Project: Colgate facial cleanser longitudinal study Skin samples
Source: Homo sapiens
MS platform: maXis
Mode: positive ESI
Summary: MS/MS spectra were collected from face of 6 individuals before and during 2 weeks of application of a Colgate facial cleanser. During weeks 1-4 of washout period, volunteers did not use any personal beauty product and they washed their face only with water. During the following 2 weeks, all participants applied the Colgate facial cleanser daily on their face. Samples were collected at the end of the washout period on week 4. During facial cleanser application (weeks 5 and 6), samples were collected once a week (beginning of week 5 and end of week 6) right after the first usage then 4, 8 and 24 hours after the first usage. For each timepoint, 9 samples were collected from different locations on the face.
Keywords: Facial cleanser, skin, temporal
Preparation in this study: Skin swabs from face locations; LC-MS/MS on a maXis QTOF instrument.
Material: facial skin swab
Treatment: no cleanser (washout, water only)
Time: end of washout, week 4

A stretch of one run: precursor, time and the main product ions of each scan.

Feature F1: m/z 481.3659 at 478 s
(109.0648; 7); (123.0785; 6); (183.1781; 6); (211.1432; 6); (256.2239; 6)
(280.2644; 14); (298.2722; 7); (309.1759; 6); (325.2845; 6); (349.1499; 7)
(358.3467; 6); (397.3151; 8); (423.3839; 6); (439.3146; 22); (462.4266; 9)
(464.3356; 6); (479.3346; 27); (481.3667; 100)

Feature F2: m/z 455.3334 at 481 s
(119.0910; 2); (133.0867; 3); (155.1116; 2); (165.0554; 3); (171.0175; 2)
(187.0983; 3); (189.1376; 3); (199.0714; 2); (243.1600; 2); (275.2505; 2)
(287.1418; 2); (297.2159; 2); (375.3508; 4); (376.3528; 3); (416.2487; 2)
(420.3878; 2); (453.3367; 7); (455.3338; 100)

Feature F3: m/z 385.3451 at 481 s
(81.0689; 25); (97.0655; 19); (159.1169; 20); (163.1136; 17); (190.1210; 19)
(193.1951; 21); (195.1077; 20); (199.2092; 20); (293.2816; 25); (327.2284; 20)
(338.3396; 26); (367.3082; 19); (367.3423; 26); (368.1994; 17); (368.3404; 29)
(383.2843; 18); (383.3380; 16); (385.3404; 100)

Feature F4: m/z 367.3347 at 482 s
(97.0977; 60); (117.0937; 78); (160.1270; 52); (173.1350; 70); (186.1036; 62)
(203.1850; 42); (209.1866; 38); (225.0738; 43); (235.1240; 52); (241.1861; 56)
(277.1359; 49); (292.2243; 70); (307.2490; 44); (340.2372; 38); (365.1455; 100)
(365.1982; 60); (365.2664; 72); (365.3120; 70)

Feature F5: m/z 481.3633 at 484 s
(110.0714; 7); (117.0900; 9); (123.1140; 6); (127.1504; 6); (133.0835; 11)
(175.1294; 7); (223.1998; 5); (227.1252; 5); (311.2909; 7); (333.2153; 8)
(419.3660; 6); (463.3974; 26); (464.4165; 7); (479.2089; 5); (479.2675; 5)
(479.3405; 11); (479.4222; 7); (481.3635; 100)

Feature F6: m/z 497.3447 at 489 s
(167.1104; 2); (177.1159; 3); (197.1896; 3); (214.1420; 3); (214.1801; 3)
(219.1214; 2); (224.1838; 4); (226.2202; 2); (237.1467; 3); (239.1509; 3)
(242.1545; 3); (295.1160; 3); (347.2168; 3); (404.1528; 3); (415.1786; 3)
(419.3746; 9); (495.3566; 9); (497.3448; 100)

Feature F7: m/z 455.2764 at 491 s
(109.0239; 9); (132.1030; 10); (157.1216; 8); (161.1347; 9); (175.1565; 8)
(177.0893; 9); (232.2057; 7); (263.2110; 9); (285.1783; 8); (293.2722; 7)
(297.0597; 8); (407.3107; 8); (413.2710; 8); (435.3694; 10); (437.3376; 8)
(453.2720; 11); (453.3394; 34); (455.2805; 100)

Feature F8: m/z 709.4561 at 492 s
(99.0408; 6); (145.1283; 5); (153.0842; 5); (175.1359; 6); (177.1115; 6)
(221.1394; 9); (271.1461; 8); (277.1965; 5); (332.2344; 8); (373.3243; 6)
(419.2340; 6); (435.2212; 7); (705.4849; 7); (705.9757; 6); (706.4852; 6)
(706.5393; 7); (707.4980; 20); (709.4537; 100)

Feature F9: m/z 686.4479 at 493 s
(115.0724; 8); (117.0887; 23); (175.1299; 10); (177.1095; 11); (186.1213; 17)
(283.1690; 8); (313.2074; 10); (317.2104; 8); (389.2458; 9); (563.3735; 12)
(621.4138; 8); (675.9537; 10); (683.4568; 13); (683.5194; 9); (683.9670; 22)
(684.4655; 10); (684.5689; 10); (686.4529; 100)

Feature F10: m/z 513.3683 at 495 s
(97.1032; 85); (117.0922; 66); (134.1019; 70); (191.1062; 79); (221.1551; 65)
(249.1429; 69); (257.2365; 94); (259.2538; 90); (266.2463; 69); (267.2486; 100)
(289.1566; 62); (450.3244; 70); (476.4478; 68); (492.2281; 70); (509.4319; 77)
(510.5642; 75); (511.3379; 70); (511.4014; 74)

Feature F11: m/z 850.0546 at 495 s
(171.1364; 9); (179.1520; 8); (236.9577; 10); (253.1002; 8); (275.1291; 11)
(359.9526; 12); (369.1897; 8); (379.9972; 9); (381.2025; 9); (417.1488; 8)
(432.9305; 8); (543.9673; 10); (593.4286; 8); (693.9725; 8); (808.0035; 100)
(809.0031; 23); (847.5997; 9); (850.0442; 47)

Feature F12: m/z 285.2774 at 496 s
(111.1142; 9); (115.0408; 11); (123.0824; 9); (123.1191; 12); (135.1156; 6)
(167.1283; 5); (213.1604; 11); (221.1517; 5); (229.2205; 7); (242.2951; 5)
(267.1940; 6); (283.1471; 4); (285.2816; 100)
